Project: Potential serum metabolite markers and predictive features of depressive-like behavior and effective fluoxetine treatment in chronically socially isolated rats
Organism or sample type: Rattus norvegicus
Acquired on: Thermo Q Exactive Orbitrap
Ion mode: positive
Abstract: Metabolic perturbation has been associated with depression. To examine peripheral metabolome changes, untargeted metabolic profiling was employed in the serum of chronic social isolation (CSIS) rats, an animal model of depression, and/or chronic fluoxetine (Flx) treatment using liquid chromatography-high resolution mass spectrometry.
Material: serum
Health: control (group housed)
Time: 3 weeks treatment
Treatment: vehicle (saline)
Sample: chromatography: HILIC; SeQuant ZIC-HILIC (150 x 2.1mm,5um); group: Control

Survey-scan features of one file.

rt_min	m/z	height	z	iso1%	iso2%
16.50	403.1482	8.7e4	-	-	-
16.50	857.1241	7.5e4	-	-	-
16.50	115.0863	6.8e4	-	-	-
16.50	180.0735	6.4e4	-	-	-
16.50	243.0929	4.4e4	-	-	-
16.50	198.0972	3.7e4	-	-	-
16.50	520.5069	3.0e4	-	-	-
16.55	90.0548	8.1e5	-	-	-
16.55	175.1061	2.7e5	-	-	-
16.55	175.0576	1.1e5	-	-	-
16.55	292.1965	8.5e4	-	-	-
16.55	83.0404	5.1e4	-	-	-
16.55	182.0089	3.6e4	-	-	-
16.55	318.1283	3.2e4	-	-	-
16.55	154.0495	3.1e4	-	-	-
16.55	153.1017	3.0e4	-	-	-
16.61	64.0158	1.1e6	-	-	-
16.61	204.1337	4.3e5	-	-	-
16.61	252.1334	1.4e5	-	-	-
16.61	256.2991	1.2e5	-	-	-
16.61	128.1066	1.1e5	-	-	-
16.61	545.3226	1.1e5	-	-	-
16.61	97.0758	9.2e4	-	-	-
16.61	274.1864	9.2e4	-	-	-
16.61	238.0861	5.4e4	-	-	-
16.61	156.1380	4.8e4	-	-	-
16.61	141.1018	4.5e4	-	-	-
16.61	83.0717	4.5e4	-	-	-
16.61	126.0183	4.3e4	-	-	-
16.61	167.0448	3.7e4	-	-	-
16.61	152.0367	3.6e4	-	-	-
16.61	196.1255	3.2e4	-	-	-
16.61	155.0811	3.0e4	-	-	-
16.61	160.1805	2.7e4	-	-	-
16.61	117.0656	2.6e4	-	-	-
16.66	61.0397	8.9e5	-	-	-
16.66	126.1023	6.0e5	-	-	-
16.66	153.0655	4.9e5	-	-	-
16.66	171.0897	2.4e5	-	-	-
16.66	109.0758	2.1e5	-	-	-
16.66	125.0706	1.8e5	-	-	-
16.66	219.0822	1.4e5	-	-	-
16.66	226.1156	9.5e4	-	-	-
16.66	96.0678	8.7e4	-	-	-
16.66	214.6464	6.6e4	-	-	-
16.77	302.1335	9.5e5	-	-	-
16.83	104.1067	1.3e6	-	-	-
16.83	179.1279	9.7e5	-	-	-
16.83	144.9818	6.9e5	-	-	-
16.83	209.1278	6.1e5	-	-	-
16.83	221.1489	5.2e5	-	-	-
16.83	357.2482	4.1e5	1	15	-
16.83	242.6411	2.8e5	-	-	-
16.83	337.1704	2.3e5	1	14	-
16.83	181.1329	9.5e4	-	-	-
16.83	155.1176	8.7e4	-	-	-
16.83	279.1540	7.1e4	-	-	-
16.83	178.0581	4.7e4	-	-	-
16.83	232.1115	3.7e4	-	-	-
16.83	213.1592	3.1e4	-	-	-
16.83	85.0759	2.4e4	-	-	-
16.88	191.0761	1.2e6	1	7	-
16.88	169.0942	7.4e5	-	-	-
16.88	112.0754	6.3e5	-	-	-
16.88	131.0829	4.0e5	-	-	-
16.88	154.1230	4.0e5	-	-	-
16.88	101.1071	4.0e5	-	-	-
16.88	125.0150	3.8e5	-	-	-
16.88	247.0366	3.5e5	-	-	-
16.88	347.1363	3.4e5	1	21	-
16.88	359.1627	2.9e5	-	-	-
16.88	227.1130	2.7e5	-	-	-
16.88	315.1990	1.8e5	-	-	-
16.88	399.1428	1.6e5	-	-	-
16.88	524.3697	1.4e5	1	42	-
16.88	369.1181	1.2e5	-	-	-
16.88	315.1867	6.8e4	-	-	-
16.88	215.0870	6.7e4	-	-	-
16.88	537.2047	6.1e4	-	-	-
16.88	331.1635	5.8e4	-	-	-
16.88	113.0594	5.5e4	-	-	-
16.88	146.1171	4.8e4	-	-	-
16.88	212.0946	4.3e4	-	-	-
16.88	497.3414	4.0e4	-	-	-
16.88	255.1329	2.7e4	-	-	-
16.88	98.0961	2.2e4	-	-	-
16.94	147.1063	1.5e6	-	-	-
16.94	293.2171	1.2e6	1	10	-
16.94	147.1172	9.7e5	-	-	-
16.94	130.0813	7.1e5	-	-	-
16.94	130.0900	5.9e5	-	-	-
16.94	147.1045	5.5e5	-	-	-
16.94	90.0943	4.4e5	-	-	-
16.94	147.1222	3.5e5	-	-	-
16.94	60.0445	3.3e5	-	-	-
16.94	147.1017	2.4e5	-	-	-
16.94	111.0914	1.9e5	-	-	-
16.94	136.0995	1.6e5	-	-	-
16.94	369.2482	1.6e5	-	-	-
16.94	154.1295	1.1e5	-	-	-
